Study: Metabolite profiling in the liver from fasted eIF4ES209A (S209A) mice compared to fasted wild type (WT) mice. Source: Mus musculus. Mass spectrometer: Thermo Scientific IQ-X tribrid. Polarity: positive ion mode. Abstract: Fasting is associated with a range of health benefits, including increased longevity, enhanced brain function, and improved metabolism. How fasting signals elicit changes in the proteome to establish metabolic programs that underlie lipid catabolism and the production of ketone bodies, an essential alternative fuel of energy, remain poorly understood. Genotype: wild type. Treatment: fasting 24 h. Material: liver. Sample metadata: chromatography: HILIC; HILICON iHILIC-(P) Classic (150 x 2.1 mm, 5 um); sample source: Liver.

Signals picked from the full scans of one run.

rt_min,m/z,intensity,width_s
10.81,783.513,2.8e4,16
10.81,979.222,2.5e4,22
10.84,144.138,5.6e4,13
10.84,189.152,4.7e4,11
10.84,320.219,4.4e4,19
10.84,190.158,3.7e4,13
10.84,239.114,2.9e4,19
10.87,214.647,1.6e5,13
10.87,708.731,3.3e4,30
10.92,185.129,1.6e5,11
10.95,369.251,3.2e5,13
10.97,174.124,6.9e4,11
10.97,839.476,4.9e4,10
10.97,405.011,4.9e4,8
10.97,870.565,4.7e4,10
10.97,902.020,4.6e4,10
10.97,940.212,4.4e4,13
10.97,902.112,4.3e4,6
10.97,779.976,3.3e4,40
10.97,901.929,3.0e4,8
10.97,940.091,2.9e4,10
10.97,212.080,2.7e4,41
11.00,459.618,3.5e4,10
11.05,230.198,6.1e4,16
11.05,404.176,5.9e4,16
11.08,344.186,2.8e5,13
11.08,402.228,1.1e5,11
11.08,128.107,5.4e4,14
11.08,144.108,4.3e4,10
11.08,143.118,3.6e4,16
11.08,133.103,3.1e4,11
11.08,172.097,2.5e4,22
11.11,70.065,1.2e5,14
11.11,85.076,1.0e5,14
11.11,177.061,2.8e4,13
11.11,155.079,2.7e4,16
11.16,133.104,3.1e4,11
11.16,116.074,2.7e4,11
11.19,714.561,1.7e5,35
11.19,123.057,5.7e4,18
11.19,213.640,4.7e4,11
11.19,123.059,4.4e4,16
11.19,779.247,4.2e4,38
11.19,123.061,3.1e4,18
11.19,763.481,2.6e4,13
11.21,714.477,1.0e5,33
11.21,255.092,6.2e4,11
11.21,857.672,4.0e4,25
11.21,255.082,2.9e4,11
11.21,952.745,2.7e4,24
11.24,199.132,2.2e5,11
11.24,779.521,1.3e5,37
11.24,779.429,1.3e5,32
11.24,189.135,1.2e5,11
11.24,870.532,2.6e4,18
11.24,202.647,2.5e4,11
11.29,715.145,3.0e4,33
11.32,193.132,2.0e5,13
11.32,188.140,1.0e5,11
11.34,714.645,2.7e5,37
11.34,714.728,2.2e5,37
11.34,144.102,1.8e5,13
11.34,714.811,1.7e5,40
11.34,779.612,1.7e5,32
11.34,779.703,1.5e5,35
11.34,714.895,1.4e5,29
11.34,779.794,1.1e5,24
11.34,779.885,8.2e4,33
11.34,186.124,6.2e4,241
11.34,857.271,5.5e4,43
11.34,857.371,4.9e4,25
11.34,952.633,3.7e4,10
11.34,839.510,3.4e4,10
11.42,372.217,1.9e5,14
11.42,779.338,9.0e4,11
11.42,98.096,7.6e4,11
11.42,113.107,6.9e4,16
11.42,857.572,6.8e4,10
11.42,715.062,5.9e4,35
11.42,857.472,5.7e4,29
11.42,714.394,5.7e4,30
11.42,142.086,3.7e4,19
11.45,857.170,3.2e4,17
11.48,230.125,6.4e4,13
11.48,251.160,5.7e4,9
11.48,405.200,4.1e4,29
11.48,940.213,2.8e4,14
11.50,445.166,3.6e4,25
11.50,903.896,3.4e4,17
11.50,144.928,3.3e4,43
11.50,164.930,3.1e4,44
11.53,235.081,5.8e4,46
11.53,89.071,3.9e4,71
11.53,421.174,3.4e4,25
11.53,870.530,3.0e4,6
11.53,201.973,2.5e4,38
11.56,769.334,4.0e4,17
11.56,120.104,2.5e4,17
11.63,128.954,7.0e4,41
11.63,810.564,5.9e4,6
